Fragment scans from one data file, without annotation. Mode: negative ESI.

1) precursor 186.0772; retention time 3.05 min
mz = [186.0769]
intensity = [100]

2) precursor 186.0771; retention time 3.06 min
mz = [164.0353,165.0386,167.0348,186.0771]
intensity = [70,7,9,100]

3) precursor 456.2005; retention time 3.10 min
mz = [456.2004]
intensity = [100]

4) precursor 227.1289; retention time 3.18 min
mz = [83.0501,227.1287]
intensity = [86,100]

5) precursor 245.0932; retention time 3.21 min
mz = [245.0932]
intensity = [100]

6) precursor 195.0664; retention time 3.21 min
mz = [151.0766,195.0665]
intensity = [100,88]

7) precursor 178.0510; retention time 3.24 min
mz = [178.0510]
intensity = [100]

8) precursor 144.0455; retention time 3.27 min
mz = [144.0456]
intensity = [100]

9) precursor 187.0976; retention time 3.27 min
mz = [125.0972,187.0975]
intensity = [100,88]

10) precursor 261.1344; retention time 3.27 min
mz = [144.0455,261.1344]
intensity = [54,100]

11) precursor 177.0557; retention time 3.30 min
mz = [133.0658,177.0556]
intensity = [100,42]

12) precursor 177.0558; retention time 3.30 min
mz = [133.0660]
intensity = [100]

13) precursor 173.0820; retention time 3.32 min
mz = [129.0923,173.0822]
intensity = [100,80]

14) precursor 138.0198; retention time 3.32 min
mz = [108.0218,138.0199]
intensity = [31,100]

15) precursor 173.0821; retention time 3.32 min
mz = [129.0922,173.0822]
intensity = [100,48]

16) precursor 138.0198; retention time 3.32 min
mz = [108.0218,138.0198]
intensity = [67,100]

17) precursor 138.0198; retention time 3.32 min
mz = [108.0218,138.0197]
intensity = [73,100]

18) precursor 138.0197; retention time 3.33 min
mz = [108.0218,138.0197]
intensity = [31,100]

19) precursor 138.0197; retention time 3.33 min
mz = [108.0217,138.0197]
intensity = [30,100]

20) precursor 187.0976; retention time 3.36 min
mz = [187.0976]
intensity = [100]

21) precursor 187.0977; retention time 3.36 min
mz = [125.0973,187.0979]
intensity = [100,70]

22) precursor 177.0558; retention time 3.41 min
mz = [133.0661,177.0560]
intensity = [100,37]

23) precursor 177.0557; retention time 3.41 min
mz = [177.0557]
intensity = [100]

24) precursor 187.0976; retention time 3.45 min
mz = [125.0974,187.0978]
intensity = [100,74]

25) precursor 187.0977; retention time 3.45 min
mz = [145.0871,187.0977]
intensity = [4,100]

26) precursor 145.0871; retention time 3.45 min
mz = [145.0871]
intensity = [100]

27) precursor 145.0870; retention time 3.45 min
mz = [99.0816,145.0872]
intensity = [100,73]

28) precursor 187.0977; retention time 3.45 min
mz = [125.0971,187.0975]
intensity = [100,50]

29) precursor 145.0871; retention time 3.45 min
mz = [99.0816,145.0869]
intensity = [100,43]

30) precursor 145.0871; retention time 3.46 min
mz = [99.0816,145.0872]
intensity = [100,69]

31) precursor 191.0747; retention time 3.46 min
mz = [79.9573,191.0749]
intensity = [100,53]

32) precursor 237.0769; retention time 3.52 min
mz = [237.0770]
intensity = [100]

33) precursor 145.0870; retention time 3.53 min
mz = [145.0870]
intensity = [100]

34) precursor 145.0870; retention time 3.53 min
mz = [99.0816,145.0871]
intensity = [100,65]

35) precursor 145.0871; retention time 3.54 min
mz = [99.0816,145.0871]
intensity = [100,73]

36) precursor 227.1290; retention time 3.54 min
mz = [227.1276]
intensity = [100]

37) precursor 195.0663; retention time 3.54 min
mz = [151.0766,195.0665]
intensity = [100,72]

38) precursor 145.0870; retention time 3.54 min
mz = [99.0816,145.0869]
intensity = [100,37]

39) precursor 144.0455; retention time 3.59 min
mz = [144.0455]
intensity = [100]

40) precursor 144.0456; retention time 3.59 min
mz = [93.0346,144.0456]
intensity = [4,100]

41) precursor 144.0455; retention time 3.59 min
mz = [93.0346,144.0457]
intensity = [4,100]

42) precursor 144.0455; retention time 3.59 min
mz = [93.0346,144.0456]
intensity = [14,100]

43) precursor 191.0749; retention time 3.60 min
mz = [191.0749]
intensity = [100]

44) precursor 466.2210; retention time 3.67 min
mz = [466.2212]
intensity = [100]

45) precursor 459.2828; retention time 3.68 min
mz = [459.2827]
intensity = [100]

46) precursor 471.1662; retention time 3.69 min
mz = [117.0195]
intensity = [100]

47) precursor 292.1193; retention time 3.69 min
mz = [292.1194]
intensity = [100]

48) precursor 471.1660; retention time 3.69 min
mz = [117.0196,327.1607,471.1697]
intensity = [100,25,67]

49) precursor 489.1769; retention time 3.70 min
mz = [459.1667,489.1768]
intensity = [48,100]

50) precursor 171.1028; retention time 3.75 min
mz = [171.1028]
intensity = [100]

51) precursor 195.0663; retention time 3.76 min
mz = [151.0766,195.0666]
intensity = [100,77]

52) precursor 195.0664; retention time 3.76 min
mz = [151.0768,195.0667]
intensity = [97,100]

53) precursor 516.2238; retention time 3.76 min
mz = [124.0164,139.0399,227.0924,447.1538,516.2242]
intensity = [10,11,87,15,100]

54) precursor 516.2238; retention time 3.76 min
mz = [139.0400,227.0927,447.1540,516.2241]
intensity = [12,53,16,100]

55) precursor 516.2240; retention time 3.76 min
mz = [516.2241]
intensity = [100]

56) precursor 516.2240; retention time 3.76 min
mz = [124.0166,139.0402,227.0928,447.1537,516.2242]
intensity = [12,13,100,17,95]

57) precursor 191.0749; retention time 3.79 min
mz = [79.9573,191.0750]
intensity = [100,85]

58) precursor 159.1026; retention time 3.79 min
mz = [59.0135,159.1029]
intensity = [100,19]

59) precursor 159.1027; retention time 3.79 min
mz = [159.1027]
intensity = [100]

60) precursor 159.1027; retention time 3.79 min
mz = [59.0136,159.1028]
intensity = [100,10]
